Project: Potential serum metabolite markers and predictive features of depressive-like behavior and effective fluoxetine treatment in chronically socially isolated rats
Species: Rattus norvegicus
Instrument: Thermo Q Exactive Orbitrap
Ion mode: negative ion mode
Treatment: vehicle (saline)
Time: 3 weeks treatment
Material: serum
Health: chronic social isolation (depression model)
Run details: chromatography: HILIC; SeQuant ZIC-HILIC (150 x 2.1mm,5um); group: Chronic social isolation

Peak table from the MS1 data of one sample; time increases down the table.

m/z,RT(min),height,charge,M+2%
179.8834,4.69,1.4e4,-,-
89.0423,4.69,1.4e4,-,-
137.8930,4.69,1.2e4,-,-
324.0158,4.69,1.2e4,-,-
89.0087,4.69,1.1e4,-,-
102.9331,4.69,8.0e3,-,-
213.0021,4.74,1.4e5,-,-
108.0467,4.74,3.8e4,-,-
150.0206,4.74,2.4e4,-,-
442.9860,4.74,2.4e4,-,-
115.0162,4.74,1.9e4,-,-
329.1027,4.74,1.7e4,-,-
255.8221,4.74,1.5e4,-,-
137.0368,4.80,4.7e5,1,-
446.9936,4.80,3.7e5,1,-
93.0466,4.80,4.4e4,-,-
152.0363,4.80,3.3e4,-,-
445.0014,4.80,3.0e4,-,-
660.0044,4.80,2.8e4,-,-
541.1605,4.80,2.6e4,-,-
512.0856,4.80,2.5e4,-,-
242.0131,4.80,2.3e4,-,-
239.0022,4.80,1.7e4,-,-
466.9833,4.80,1.4e4,-,-
202.0414,4.80,1.3e4,-,-
341.0878,4.80,1.0e4,-,-
299.0771,4.85,1.3e5,1,-
296.9797,4.85,1.1e5,-,-
387.0504,4.85,6.4e4,-,-
269.9609,4.85,5.4e4,-,-
431.0770,4.85,2.4e4,-,-
297.0615,4.85,2.2e4,-,-
271.9578,4.85,1.9e4,-,-
244.0285,4.85,1.6e4,-,-
445.1900,4.85,1.3e4,-,-
91.0043,4.91,3.3e5,-,-
134.0484,4.91,1.7e5,-,-
173.0576,4.91,7.9e4,-,-
246.9917,4.91,7.7e4,-,-
71.0139,4.91,7.3e4,-,-
